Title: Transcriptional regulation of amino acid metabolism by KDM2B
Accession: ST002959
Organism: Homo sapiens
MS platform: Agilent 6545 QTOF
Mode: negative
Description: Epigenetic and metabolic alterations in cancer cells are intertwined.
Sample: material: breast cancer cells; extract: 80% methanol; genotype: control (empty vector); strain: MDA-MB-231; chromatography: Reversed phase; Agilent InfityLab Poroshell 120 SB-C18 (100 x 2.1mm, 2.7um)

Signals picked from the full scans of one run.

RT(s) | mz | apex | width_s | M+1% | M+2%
985 | 201.022 | 5.1e4 | 207 | - | -
986 | 251.969 | 4.6e4 | 107 | - | -
986 | 335.073 | 6.9e4 | 176 | - | -
987 | 271.227 | 2.5e5 | 5 | 22 | -
987 | 363.072 | 3.8e4 | 56 | - | -
987 | 391.252 | 3.9e4 | 20 | - | -
989 | 189.931 | 6.5e4 | 3 | - | -
989 | 311.223 | 1.4e5 | 4 | 23 | -
990 | 315.218 | 5.4e4 | 5 | - | -
990 | 273.127 | 5.8e4 | 11 | - | -
991 | 291.066 | 1.6e5 | 9 | - | -
991 | 255.196 | 1.1e5 | 4 | - | -
991 | 483.108 | 8.7e4 | 4 | 38 | -
992 | 283.228 | 5.1e4 | 7 | - | -
992 | 299.222 | 2.1e5 | 4 | 20 | -
993 | 437.292 | 5.4e4 | 4 | 32 | -
993 | 391.286 | 3.7e4 | 3 | - | -
994 | 189.931 | 7.2e4 | 8 | - | -
995 | 512.299 | 2.3e5 | 5 | 29 | -
995 | 292.049 | 3.8e4 | 35 | - | -
996 | 271.228 | 3.2e5 | 5 | 20 | -
996 | 206.050 | 1.0e5 | 23 | - | -
996 | 305.187 | 4.5e4 | 112 | - | -
998 | 503.131 | 5.9e4 | 6 | 43 | -
999 | 163.039 | 8.7e4 | 178 | - | -
999 | 538.315 | 9.5e4 | 11 | - | -
999 | 279.163 | 6.1e4 | 13 | - | -
999 | 451.038 | 3.9e4 | 4 | - | -
1000 | 371.244 | 3.9e4 | 5 | - | -
1001 | 451.003 | 3.8e4 | 26 | - | -
1002 | 257.176 | 7.2e4 | 3 | - | -
1004 | 243.196 | 1.2e5 | 5 | 16 | -
1005 | 136.990 | 1.1e5 | 3 | - | -
1005 | 189.931 | 6.9e4 | 5 | - | -
1005 | 160.975 | 4.4e4 | 29 | - | -
1006 | 206.016 | 9.4e4 | 9 | - | -
1006 | 273.127 | 6.5e4 | 12 | - | -
1006 | 588.297 | 4.2e4 | 7 | 33 | -
1007 | 271.228 | 3.2e5 | 4 | 16 | -
1008 | 315.253 | 1.7e5 | 6 | 19 | -
1008 | 285.244 | 7.6e4 | 4 | 19 | -
1008 | 329.234 | 4.3e4 | 5 | - | -
1009 | 291.066 | 1.6e5 | 9 | - | -
1010 | 537.385 | 4.5e4 | 15 | - | -
1010 | 129.020 | 4.8e4 | 19 | - | -
1012 | 416.338 | 4.7e4 | 4 | - | -
1014 | 321.174 | 6.5e4 | 6 | 17 | -
1015 | 538.316 | 7.4e4 | 9 | 28 | -
1016 | 291.066 | 1.6e5 | 7 | - | -
1019 | 313.238 | 2.3e5 | 4 | 20 | -
1019 | 500.278 | 1.6e5 | 4 | 29 | -
1019 | 423.326 | 4.0e4 | 6 | 34 | -
1019 | 343.249 | 5.0e4 | 8 | - | -
1019 | 161.023 | 4.4e4 | 18 | - | -
1020 | 588.331 | 7.5e4 | 4 | 31 | -
1020 | 283.228 | 3.7e4 | 5 | - | -
1021 | 129.020 | 5.0e4 | 6 | - | -
1021 | 403.021 | 3.8e4 | 42 | - | -
1022 | 337.199 | 4.4e4 | 4 | - | -
1023 | 197.807 | 2.6e5 | 119 | - | -
1023 | 349.012 | 4.9e4 | 5 | - | -
1024 | 273.127 | 4.3e4 | 5 | - | -
1024 | 349.056 | 5.8e4 | 34 | - | -
1024 | 501.036 | 4.1e4 | 73 | - | -
1025 | 321.210 | 4.1e4 | 6 | - | -
1028 | 379.157 | 8.9e4 | 16 | 21 | -
1028 | 160.975 | 3.8e4 | 12 | - | -
1029 | 397.227 | 2.2e5 | 6 | 23 | -
1029 | 315.253 | 1.1e5 | 7 | 19 | -
1029 | 529.031 | 3.8e4 | 89 | - | -
1030 | 283.001 | 4.7e4 | 165 | - | -
1030 | 288.077 | 4.6e4 | 6 | - | -
1031 | 443.350 | 1.3e5 | 4 | 24 | -
1033 | 257.212 | 2.0e5 | 4 | 15 | -
1033 | 288.034 | 5.0e4 | 5 | - | -
1034 | 283.228 | 4.7e4 | 4 | - | -
1036 | 377.273 | 4.3e4 | 52 | - | -
1036 | 421.227 | 8.9e4 | 7 | - | -
1036 | 441.252 | 8.0e4 | 6 | 23 | -
1037 | 349.012 | 4.7e4 | 7 | - | -
1038 | 297.243 | 1.7e5 | 5 | - | -
1039 | 540.332 | 1.6e5 | 4 | 32 | -
1039 | 465.289 | 9.2e4 | 4 | 26 | -
1042 | 163.005 | 7.8e4 | 18 | - | -
1042 | 317.234 | 6.1e4 | 4 | - | -
1042 | 129.020 | 4.0e4 | 7 | - | -
1042 | 339.215 | 7.1e4 | 4 | - | -
1042 | 383.317 | 4.1e4 | 6 | - | -
1043 | 327.254 | 9.6e4 | 4 | 15 | -
1043 | 161.023 | 4.1e4 | 8 | - | -
1043 | 485.279 | 4.4e4 | 5 | - | -
1043 | 467.304 | 3.7e4 | 5 | 35 | -
1044 | 323.190 | 1.4e5 | 6 | 18 | -
1046 | 189.931 | 6.3e4 | 4 | - | -
1047 | 297.243 | 2.6e5 | 5 | 20 | -
1047 | 343.249 | 4.2e4 | 5 | - | -
1048 | 283.228 | 1.4e5 | 4 | 17 | -
1049 | 299.259 | 1.6e5 | 5 | 24 | -
1049 | 313.238 | 4.2e4 | 8 | - | -
1049 | 451.307 | 4.2e4 | 4 | - | -
